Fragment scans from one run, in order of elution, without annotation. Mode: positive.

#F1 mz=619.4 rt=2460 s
<masses>619.4 617.5 619.5 619.3 365.2 479.4 616.4 130.1 507.3 332.2 375.2 174.9 615.5 619.6 616.6 460.4 552.3 193.0</masses>
<heights>9999 3174 1595 1388 845 845 829 814 798 765 749 734 734 734 718 702 686 669</heights>

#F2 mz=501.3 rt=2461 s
<masses>501.3 435.2 499.3 501.4 485.3 249.1 352.3 268.9 375.2 263.1 159.0 368.2 373.3 135.1 498.4 430.3 154.0 456.3</masses>
<heights>9999 4069 2946 2403 2209 2170 1976 1938 1938 1666 1628 1628 1550 1511 1511 1473 1434 1434</heights>

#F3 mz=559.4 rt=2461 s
<masses>559.4 557.4 557.4 351.2 403.1 458.0 223.1 237.1 555.8 203.2 251.2 542.4 557.5 410.5 548.2 355.3 502.3 559.3</masses>
<heights>9999 3635 3530 3476 2619 2619 2566 2406 2353 2246 2192 2138 2138 2032 2032 1979 1979 1979</heights>

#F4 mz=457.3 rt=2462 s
<masses>457.3 171.1 446.4 327.3 420.9 436.4 455.3 137.1 266.7 375.2 355.3 387.2 391.2 441.3 388.2 206.9 422.4 365.3</masses>
<heights>9999 3232 3112 3054 3054 2993 2993 2873 2634 2575 2455 2275 2215 2215 2156 2096 2096 1976</heights>

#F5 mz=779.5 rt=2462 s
<masses>779.5 147.0 375.2 438.3 744.0 155.0 642.5 777.5 465.3 139.1 184.1 227.0 535.4 84.7 267.3 743.0 105.4 418.3</masses>
<heights>9999 7597 7284 4807 4572 4419 4340 4340 4187 4108 4108 3952 3952 3798 3642 3642 3567 3567</heights>

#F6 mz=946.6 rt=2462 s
<masses>810.6 627.5 946.6 751.5 168.0 811.6 160.0 942.4 324.2 377.1 526.3 698.6 388.2 528.4 803.6 613.4 147.0 531.3</masses>
<heights>9999 3625 3567 3391 3332 3274 3100 3042 2866 2632 2573 2573 2339 2339 2339 2280 2221 2164</heights>

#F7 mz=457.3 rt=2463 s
<masses>457.3 457.4 396.2 73.5 243.1 172.9 231.1 310.5 360.1 413.2 107.2 282.9 375.2 391.2 388.2 414.3 454.3 266.0</masses>
<heights>9999 4624 2208 1999 1958 1875 1875 1875 1875 1833 1708 1708 1666 1666 1583 1542 1542 1500</heights>

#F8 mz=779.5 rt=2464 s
<masses>779.5 511.2 601.5 375.2 776.6 747.5 777.6 336.3 295.3 779.3 779.7 307.3 393.3 399.9 518.4 663.9 184.1 561.3</masses>
<heights>9999 5405 4128 3896 3547 3430 3430 3257 3022 2966 2966 2790 2673 2673 2673 2673 2617 2617</heights>

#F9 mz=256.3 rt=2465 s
<masses>256.3 95.1 138.5 139.1 211.1 79.0 55.2 77.2 192.0 241.2 220.6 107.1 254.2 256.1 149.1 171.1 102.1 175.1</masses>
<heights>9999 1542 1343 1268 1244 1219 1144 1144 1144 1144 1119 1070 1070 1070 1020 1020 970 920</heights>

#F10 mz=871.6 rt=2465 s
<masses>593.3 871.6 533.2 869.6 867.6 868.5 594.3 63.7 131.1 227.0 257.1 453.3 388.2 742.4 148.1 69.8 379.3 810.6</masses>
<heights>9999 8988 7612 7338 6972 6327 6147 5869 5502 5043 5043 4770 4677 4587 4494 4035 3945 3762</heights>

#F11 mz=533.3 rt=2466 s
<masses>531.4 533.3 465.2 497.7 533.3 500.7 359.2 232.1 225.1 400.2 504.5 266.0 531.0 531.2 530.8 531.5 353.1 487.4</masses>
<heights>9999 6244 1863 1576 1548 1490 1461 1433 1404 1404 1404 1203 1203 1203 1175 1146 1060 1031</heights>

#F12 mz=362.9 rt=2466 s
<masses>360.3 227.0 159.0 363.3 343.2 363.2 227.0 271.3 361.3 361.3 277.2 361.4 91.0 319.3 229.0 206.1 227.9 360.4</masses>
<heights>9999 9823 7304 6694 6000 5566 4433 4433 4348 4260 4174 4174 3564 3391 3303 3044 2783 2695</heights>

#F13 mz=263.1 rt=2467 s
<masses>261.1 263.4 130.0 150.2 178.2 263.1 175.1 194.1 246.2 248.6 209.2 220.1 234.1 137.1 179.7 261.0 248.1 263.4</masses>
<heights>9999 5043 4336 4336 3982 3806 3715 3540 3540 3361 3274 3274 3274 3098 3008 2920 2832 1239</heights>

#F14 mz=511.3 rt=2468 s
<masses>443.3 444.3 511.3 509.4 189.0 307.7 308.7 255.1 509.3 327.2 491.3 375.3 446.3 508.3 105.0 387.3 425.8 441.3</masses>
<heights>9999 3205 1771 1323 1121 1099 1076 1054 1054 1031 1031 1009 1009 964 897 875 875 852</heights>

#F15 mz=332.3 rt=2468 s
<masses>332.3 240.3 62.7 150.7 149.0 96.3 107.8 313.3 240.9 332.4 289.1 330.3 314.3 266.1 219.0 313.2 267.0 292.9</masses>
<heights>9999 2634 1777 1777 1745 1618 1618 1492 1460 1460 1396 1396 1333 1206 1174 1016 952 920</heights>

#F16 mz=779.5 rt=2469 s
<masses>779.5 184.1 601.5 375.2 579.5 641.5 147.0 777.6 95.1 278.1 389.3 375.3 511.2 135.1 377.3 164.4 354.8 266.0</masses>
<heights>9999 4602 2802 2422 2353 2353 2180 2145 1937 1937 1903 1799 1730 1661 1626 1592 1592 1557</heights>

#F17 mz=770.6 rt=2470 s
<masses>770.6 435.2 768.6 362.9 184.1 305.2 766.5 91.1 282.0 767.6 121.0 767.5 441.2 265.2 341.3 375.3 385.2 629.5</masses>
<heights>9999 7065 5595 5043 4953 4953 4770 4587 4494 4404 4311 4311 4221 4128 4128 4035 4035 3945</heights>

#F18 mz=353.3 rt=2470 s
<masses>353.3 338.3 95.1 128.1 321.3 284.3 336.3 214.4 179.1 313.1 351.3 96.5 351.2 353.3 247.2 335.2 97.1 294.2</masses>
<heights>9999 8446 2834 2780 2727 2673 2619 2566 2512 2459 2459 2406 2300 2246 2192 2192 2138 2138</heights>

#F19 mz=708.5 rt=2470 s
<masses>708.5 708.2 641.5 642.5 378.4 257.8 571.1 528.2 640.5 705.9 271.0 227.0 286.5 414.5 643.5 704.7 436.2 555.2</masses>
<heights>9999 6171 5239 2573 2058 1832 1769 1736 1672 1672 1639 1608 1608 1608 1608 1608 1543 1543</heights>

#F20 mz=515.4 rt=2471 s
<masses>515.4 135.0 512.3 513.4 483.3 350.8 446.3 449.3 511.8 350.3 159.1 496.4 515.3 379.4 482.3 485.7 496.5 512.4</masses>
<heights>9999 6938 4897 4829 4082 3674 3537 3469 3469 3198 3130 3061 3061 2856 2788 2722 2722 2722</heights>

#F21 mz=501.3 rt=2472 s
<masses>501.3 501.3 499.4 226.9 341.5 47.3 100.8 467.8 299.2 316.4 129.5 456.3 367.2 374.2 114.6 343.2 448.2 488.3</masses>
<heights>9999 7558 1603 1074 912 868 809 779 750 750 735 721 706 676 662 647 647 647</heights>

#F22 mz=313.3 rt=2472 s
<masses>311.3 313.2 185.0 313.3 239.3 313.2 207.1 231.1 45.9 256.2 253.1 311.1 186.1 310.2 313.2 213.1 256.1 266.7</masses>
<heights>9999 3088 2646 2646 2353 2254 2108 2009 1863 1863 1765 1715 1666 1666 1520 1471 1372 1078</heights>

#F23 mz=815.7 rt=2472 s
<masses>184.1 811.6 147.0 813.7 815.7 812.6 813.7 812.6 628.5 816.0 185.1 164.0 812.7 104.1 390.2 746.5 813.5 97.3</masses>
<heights>9999 2514 2456 2063 2024 1905 1709 1670 1512 1454 1434 1415 1356 1277 1199 1178 1178 1139</heights>

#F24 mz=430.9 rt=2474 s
<masses>429.3 227.0 228.0 431.2 147.4 424.8 311.3 170.9 429.4 159.0 169.1 212.1 312.3 428.2 429.2 429.2 362.9 428.4</masses>
<heights>9999 8183 4545 4362 3940 3091 3029 2910 2910 2727 2727 2727 2666 2666 2666 2605 2546 2485</heights>

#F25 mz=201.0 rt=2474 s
<masses>199.0 151.0 201.0 149.0 161.0 179.0 159.0 179.0 191.0 117.0 131.0 82.7 126.6 184.1 201.1 158.2 184.8 70.9</masses>
<heights>9999 9833 8568 6806 6806 4873 4538 4538 4201 4118 3864 3696 3530 3530 3444 3361 3276 3025</heights>

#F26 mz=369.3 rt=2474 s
<masses>299.2 369.3 185.3 351.3 369.3 367.3 102.1 76.8 369.4 338.4 354.3 366.4 369.2 274.1 367.2 334.3 335.5 141.1</masses>
<heights>9999 9159 4336 3567 3427 3217 3076 2937 2937 2656 2517 2517 2517 2378 2378 2307 2307 2237</heights>

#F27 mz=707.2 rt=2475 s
<masses>707.2 641.5 378.3 294.2 376.3 642.5 705.5 221.9 272.4 703.4 223.1 227.0 266.0 340.3 451.3 228.0 280.3 299.2</masses>
<heights>9999 7499 5571 3906 3593 3593 3593 3488 3386 3281 2863 2761 2761 2656 2656 2551 2500 2447</heights>

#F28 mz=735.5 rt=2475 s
<masses>735.5 668.5 227.0 667.5 593.4 367.2 733.5 378.3 421.3 669.5 185.1 664.5 184.1 376.3 667.7 665.5 733.4 735.6</masses>
<heights>9999 3906 3230 3176 3073 2761 2761 2656 2656 2656 2605 2605 2500 2447 2344 2187 2187 2187</heights>

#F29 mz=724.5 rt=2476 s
<masses>393.3 394.3 724.5 722.5 687.5 721.5 686.4 441.2 721.5 107.1 130.0 721.9 686.9 147.0 238.2 311.3 171.1 688.5</masses>
<heights>9999 4685 4450 2990 2890 2425 2358 2225 2225 2026 1993 1960 1860 1827 1827 1827 1794 1760</heights>

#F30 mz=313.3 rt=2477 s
<masses>313.3 311.3 311.3 257.3 87.2 245.2 257.3 313.2 195.1 241.2 297.5 151.0 286.2 239.2 298.3 91.4 244.0 241.1</masses>
<heights>9999 9193 3679 3447 2932 2700 2413 2356 2184 2126 2126 2069 2069 1954 1954 1494 1207 977</heights>

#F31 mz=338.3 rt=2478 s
<masses>338.3 321.3 137.4 168.3 338.2 207.2 318.3 109.1 208.9 294.0 111.1 197.1 170.2 320.6 205.2 103.1 237.2 241.2</masses>
<heights>9999 5272 3756 3635 3030 2788 2788 2667 2667 2667 2545 2545 2484 2424 2363 2242 2242 2121</heights>

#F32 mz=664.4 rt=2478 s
<masses>664.4 661.5 662.5 383.3 664.6 464.0 661.3 310.3 409.3 461.4 159.0 297.1 137.0 184.1 99.0 358.4 428.8 264.3</masses>
<heights>9999 3674 3264 3061 2531 2326 2285 2245 2081 1959 1919 1919 1837 1837 1795 1795 1795 1714</heights>

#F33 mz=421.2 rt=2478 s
<masses>353.3 354.3 258.4 81.4 419.3 210.1 264.4 265.2 313.4 391.3 421.2 355.3 418.3 421.3 386.3 399.8 421.4 328.1</masses>
<heights>9999 2578 1459 1432 1250 1198 1172 1172 1146 1146 1094 1067 1067 1067 989 989 989 964</heights>

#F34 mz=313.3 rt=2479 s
<masses>313.3 311.3 241.2 310.2 175.1 111.1 122.1 237.1 307.5 207.1 313.3 311.2 110.6 239.3 156.1 217.0 291.8 123.1</masses>
<heights>9999 3457 2719 2350 2212 2165 2120 2074 2074 1936 1936 1889 1797 1797 1705 1659 1567 1521</heights>

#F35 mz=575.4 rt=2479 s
<masses>575.4 504.4 573.4 575.5 287.1 159.0 554.6 575.3 373.2 493.4 573.3 369.3 463.3 573.3 572.4 538.9 573.4 575.2</masses>
<heights>9999 2339 2178 2137 2097 1976 1976 1976 1936 1896 1896 1814 1774 1774 1693 1653 1653 1653</heights>

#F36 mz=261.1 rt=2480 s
<masses>261.1 107.9 161.7 259.1 216.8 261.0 189.1 259.2 248.1 74.3 257.5</masses>
<heights>9999 3352 3064 2717 2658 2658 2600 1908 1849 1618 1156</heights>

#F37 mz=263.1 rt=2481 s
<masses>263.1 261.1 263.2 263.2 50.5 123.0 261.1 210.1 249.1 261.2 261.2 150.0 261.0 165.1 258.7</masses>
<heights>9999 6879 5278 4399 4079 3520 3200 2959 2959 2959 2881 2400 2400 1920 1680</heights>

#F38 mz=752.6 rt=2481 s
<masses>184.1 749.5 392.3 752.6 320.2 311.2 711.4 750.5 103.3 131.1 361.3 490.3 262.5 413.3 618.5 421.3 570.5 170.3</masses>
<heights>9999 9575 8946 8309 6525 6104 5786 5786 5683 5263 5263 5157 4944 4944 4838 4736 4736 4630</heights>

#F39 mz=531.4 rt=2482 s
<masses>531.4 531.5 461.2 527.6 138.4 393.2 475.3 243.2 528.6 124.1 402.7 510.0 529.8 227.2 332.0 408.8 514.3 515.4</masses>
<heights>9999 1042 552 498 475 414 406 399 399 391 391 375 375 360 360 360 352 352</heights>

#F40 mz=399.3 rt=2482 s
<masses>399.3 397.3 379.3 399.3 158.6 130.0 184.1 326.9 133.1 397.2 253.9 399.2 266.0 231.1 397.3 399.4 163.2 252.2</masses>
<heights>9999 3479 2406 2290 1594 1565 1449 1305 1276 1246 1130 1130 1044 1014 1014 1014 956 956</heights>

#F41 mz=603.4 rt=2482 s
<masses>603.4 601.5 603.5 462.3 277.0 603.6 161.1 236.2 265.2 374.3 601.0 165.1 266.0 463.7 599.9 600.4 601.7 555.3</masses>
<heights>9999 2580 2320 1929 1666 1601 1568 1438 1438 1438 1438 1372 1372 1340 1307 1307 1307 1274</heights>

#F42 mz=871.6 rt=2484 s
<masses>871.6 325.2 869.6 593.3 624.6 871.7 227.0 362.9 868.6 686.5 184.1 592.3 834.0 867.6 829.1 229.0 147.0 355.0</masses>
<heights>9999 7260 5331 5185 5039 4519 4443 4221 4074 3703 3630 3554 3481 3408 3186 3110 3037 2964</heights>

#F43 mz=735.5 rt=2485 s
<masses>735.5 184.1 666.5 667.5 379.9 732.9 320.3 239.1 664.5 97.6 426.2 665.9 457.3 666.1 335.1 325.2 668.5 378.3</masses>
<heights>9999 6894 6210 4470 4394 4091 3940 3789 3711 3559 3484 3484 3408 3332 3257 3181 3181 3105</heights>

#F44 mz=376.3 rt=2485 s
<masses>376.3 374.3 245.2 373.2 153.2 210.6 213.1 359.2 291.3 309.1 253.0 376.2 141.1 174.1 279.2 269.3 345.0 287.4</masses>
<heights>9999 5795 4682 4284 3967 3808 3491 3491 3332 3332 3095 2937 2856 2856 2856 2697 2697 2221</heights>

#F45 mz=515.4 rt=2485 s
<masses>512.3 515.3 515.4 226.9 515.4 189.0 513.3 379.4 399.0 325.1 400.9 512.8 515.2 414.5 501.3 513.3 317.1 161.9</masses>
<heights>9999 8398 6801 6401 5497 5400 5400 5200 5000 4899 4699 4699 4599 4499 4499 4499 4399 4299</heights>

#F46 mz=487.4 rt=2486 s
<masses>487.4 485.8 130.0 387.8 395.0 485.4 219.1 191.1 72.2 146.1 363.4 477.2 445.3 483.3 316.2 326.2 330.3 466.6</masses>
<heights>9999 445 392 385 345 339 332 325 319 319 319 305 299 299 292 292 292 292</heights>

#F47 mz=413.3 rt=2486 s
<masses>413.3 413.3 413.2 160.8 251.3 393.0 410.2 411.4 87.5 301.1 411.3 344.3 395.3 185.4 113.2 199.2 329.2 277.7</masses>
<heights>9999 1517 1349 1265 1236 1236 1208 1208 1095 1095 1095 1067 1039 1011 955 899 899 871</heights>

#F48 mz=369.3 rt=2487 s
<masses>369.3 232.1 324.2 369.1 369.4 327.2 299.2 304.6 367.2 367.1 350.2 205.7 302.2 367.3 369.3 301.2 369.4 299.7</masses>
<heights>9999 2441 2159 2113 2113 2019 1971 1971 1925 1877 1783 1737 1737 1409 1409 1221 1221 892</heights>

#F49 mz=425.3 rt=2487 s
<masses>425.3 133.0 403.3 161.1 325.2 423.3 423.3 307.1 423.2 326.2 331.3 425.4 149.0 288.9 218.9 423.4 149.1 284.1</masses>
<heights>9999 2939 2417 2322 2275 2228 2085 2037 1943 1800 1754 1659 1611 1564 1516 1516 1470 1138</heights>

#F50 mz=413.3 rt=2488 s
<masses>413.3 301.1 413.4 410.4 411.3 303.0 121.5 409.9 196.1 314.5 413.2 206.3 277.5 326.7 327.3 345.3 411.4 198.7</masses>
<heights>9999 1754 1637 1521 1521 1492 1316 1316 1286 1286 1257 1228 1111 1053 1023 1023 994 965</heights>

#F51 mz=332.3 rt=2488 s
<masses>332.3 91.1 240.3 240.9 193.0 291.7 330.3 198.0 49.8 229.1 330.2 314.3 332.1 240.2 264.3 313.3 330.2 315.2</masses>
<heights>9999 2666 2409 2358 2256 2256 2256 2204 2051 1948 1846 1692 1692 1640 1640 1487 1179 974</heights>

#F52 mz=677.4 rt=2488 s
<masses>677.4 677.5 642.9 305.4 325.2 675.5 675.9 614.5 666.4 642.5 425.3 677.4 357.1 298.2 468.4 643.9 184.1 525.8</masses>
<heights>9999 8622 7704 6420 5961 5781 5043 4770 4494 4404 4311 4311 4128 3852 3762 3762 3669 3579</heights>

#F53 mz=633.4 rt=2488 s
<masses>633.4 633.5 613.5 349.2 631.5 569.4 631.4 631.6 563.2 563.5 586.3 583.5 631.1 633.6 404.3 525.8 609.4 630.4</masses>
<heights>9999 4499 4213 4072 4072 3142 3142 3142 3071 3071 3071 2929 2929 2929 2856 2856 2785 2644</heights>

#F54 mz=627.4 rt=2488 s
<masses>325.2 627.4 349.2 627.5 625.4 287.2 624.7 350.2 116.0 561.3 624.1 624.3 214.1 326.2 311.3 624.4 615.1 624.5</masses>
<heights>9999 8608 6723 6557 5576 4589 4509 3935 3852 3852 3852 3525 3442 3361 3278 3278 3195 3115</heights>

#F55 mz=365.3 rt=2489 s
<masses>365.3 93.5 363.3 365.1 46.7 146.0 164.1 321.2 363.2 166.1 107.1 293.1 347.3 363.3 207.3 227.0 327.1 305.7</masses>
<heights>9999 3789 3725 3291 2981 2856 2671 2671 2546 2484 2298 2174 2174 2174 2112 1987 1987 1863</heights>

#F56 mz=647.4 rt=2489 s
<masses>647.4 313.3 645.5 227.2 264.3 321.3 647.3 368.2 279.0 139.0 250.3 579.6 152.5 630.6 631.7 637.5 178.1 628.6</masses>
<heights>9999 2934 2934 2881 2827 2717 2717 2553 2500 2445 2445 2445 2391 2391 2391 2336 2282 2282</heights>

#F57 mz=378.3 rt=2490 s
<masses>378.3 376.3 163.1 46.1 189.1 226.9 289.3 135.1 378.4 164.1 376.2 375.3 296.2 236.7 173.1 378.3 362.1 165.4</masses>
<heights>9999 5458 3252 3130 3130 3066 2883 2761 2700 2514 2453 2392 2331 2270 2208 2147 2086 1778</heights>

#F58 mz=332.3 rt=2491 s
<masses>332.3 240.3 91.1 330.2 332.4 239.2 250.9 290.2 228.9 325.2 268.3 313.3 263.0 330.2 239.5 288.9 330.1 218.1</masses>
<heights>9999 7001 3466 3266 3066 2932 2800 2800 2666 2666 2534 2534 2467 2267 1866 1666 1600 1333</heights>

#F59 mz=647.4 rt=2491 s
<masses>647.4 645.5 644.5 643.5 211.1 222.3 341.1 93.1 262.2 614.4 629.6 642.4 645.4 284.2 630.6 341.3 353.0 366.2</masses>
<heights>9999 4814 4074 3657 2407 2268 2176 2130 2084 2084 2037 2037 2037 1898 1898 1852 1852 1852</heights>

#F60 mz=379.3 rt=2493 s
<masses>379.3 379.3 376.3 176.9 128.2 63.4 377.3 376.3 101.8 266.1 379.1 146.0 286.2 265.3 379.2 336.0 172.4 325.2</masses>
<heights>9999 1406 1205 1020 897 834 788 757 680 649 649 633 633 618 587 572 556 541</heights>

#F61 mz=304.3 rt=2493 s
<masses>304.3 212.2 304.3 213.2 153.0 95.5 304.0 304.2 163.5 149.8 302.2 264.1 236.1 239.3 261.1 92.9 97.1 180.4</masses>
<heights>9999 4148 1739 1705 1672 1639 1472 1405 1338 1237 1237 1137 1103 1103 1103 1070 1037 970</heights>

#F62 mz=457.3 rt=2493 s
<masses>457.3 457.3 325.2 359.6 455.3 217.1 337.2 393.3 410.3 457.4 266.3 423.3 124.0 457.2 360.3 360.7 413.2 414.3</masses>
<heights>9999 3584 3491 2688 2217 2123 2075 1981 1981 1981 1933 1933 1887 1887 1792 1745 1745 1698</heights>

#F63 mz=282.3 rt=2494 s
<masses>282.3 179.1 110.1 123.1 96.1 94.1 207.2 282.2 135.1 143.1 232.5 149.1 245.2 151.2 133.1 169.2 181.1 109.1</masses>
<heights>9999 4851 3664 2971 2773 2573 2573 2573 2475 2475 2475 2425 2425 2326 2278 2278 2278 2228</heights>

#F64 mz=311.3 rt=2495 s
<masses>311.3 309.1 200.1 254.2 311.1 163.8 295.2 309.2 311.2 105.6 311.3 209.1 309.7 311.3</masses>
<heights>9999 1931 1897 1723 1689 1379 1207 1172 1172 1138 1103 862 793 379</heights>

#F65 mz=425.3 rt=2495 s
<masses>425.3 425.0 288.2 222.6 127.1 192.6 325.2 422.2 304.2 407.4 133.0 149.0 306.8 423.2 425.2 130.1 385.2 423.3</masses>
<heights>9999 4087 3503 3430 3213 3139 2846 2846 2700 2700 2627 2627 2553 2553 2553 2335 2335 2335</heights>

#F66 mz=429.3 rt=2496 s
<masses>429.3 429.4 427.2 427.3 211.0 148.6 228.0 312.3 427.2 258.2 384.2 65.8 211.4 429.1 390.3 90.9 313.9 311.3</masses>
<heights>9999 4438 4250 3874 3249 3061 2937 2937 2812 2375 2375 2250 2250 2125 2063 1875 1813 1750</heights>

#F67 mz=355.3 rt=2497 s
<masses>355.3 355.3 339.3 331.3 276.1 265.3 353.3 205.2 101.1 193.4 303.6 67.2 151.1 355.1 304.1 355.4 135.1 153.0</masses>
<heights>9999 1891 1704 1385 1011 992 992 973 917 880 861 843 843 843 824 824 805 805</heights>

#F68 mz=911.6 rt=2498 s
<masses>911.6 264.1 208.0 122.9 605.5 384.3 271.0 287.1 706.4 908.7 726.5 911.7 266.0 251.2 571.4 369.1 553.3 226.9</masses>
<heights>9999 2702 2654 2417 2369 2322 2085 2037 2037 2037 1991 1991 1943 1848 1754 1706 1706 1659</heights>

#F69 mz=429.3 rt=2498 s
<masses>429.3 427.3 429.3 419.2 227.0 305.1 426.3 427.2 387.2 427.2 427.1 429.4 149.0 223.8 375.2 337.2 373.1 385.2</masses>
<heights>9999 4707 4331 2834 2727 2727 2727 2566 2512 2459 2406 2353 2300 2138 2138 2085 2085 2032</heights>

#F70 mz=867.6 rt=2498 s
<masses>867.6 534.2 867.7 864.6 593.3 242.9 865.6 533.3 581.3 272.0 184.1 592.3 461.2 594.3 147.0 593.3 831.5 798.6</masses>
<heights>9999 5336 4831 4660 4492 4321 4321 4238 4067 3899 3728 3559 3305 3305 3134 3134 3134 2966</heights>

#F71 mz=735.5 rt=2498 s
<masses>735.5 379.3 735.5 380.3 735.2 236.5 286.5 159.0 670.5 381.3 277.0 378.3 666.5 702.4 378.4 397.1 573.5 381.1</masses>
<heights>9999 8251 4614 2693 2483 2273 2273 2237 2203 2132 1993 1993 1993 1958 1853 1748 1748 1714</heights>

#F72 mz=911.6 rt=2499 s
<masses>911.6 246.0 841.6 431.2 907.5 481.1 56.0 907.6 733.6 424.3 533.1 911.5 911.7 429.3 297.1 906.2 842.6 208.0</masses>
<heights>9999 3652 3054 2695 2695 2634 2575 2455 2395 2275 2275 2275 2275 2215 2156 2156 2096 2036</heights>

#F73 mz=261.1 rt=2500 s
<masses>261.1 217.1 237.1 259.0 259.1 59.2 164.9 169.0 179.0 237.9 135.0 261.2 88.2 220.1 255.9 249.0 53.2 50.2</masses>
<heights>9999 4213 3801 3471 3388 3305 3139 2976 2893 2893 2810 2727 2479 2314 2231 1983 1488 1405</heights>

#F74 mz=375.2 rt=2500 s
<masses>375.2 143.1 310.1 56.6 333.9 339.3 355.2 373.3 372.3 373.3 339.3 373.2 253.2 317.1 362.2 135.1 375.3 375.2</masses>
<heights>9999 1651 1351 1261 1201 1171 1171 1081 1051 1051 991 991 961 961 961 901 871 810</heights>

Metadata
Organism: Mus musculus
MS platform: maXis
Study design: Mass spectrometry of mouse samples from a maternal immune stimulation model of autism. Samples cover feces, intestine, cecum, brain and serum, plus plant feed and control runs.
Material: intestine
Title: Autism MIA mouse model 20140808
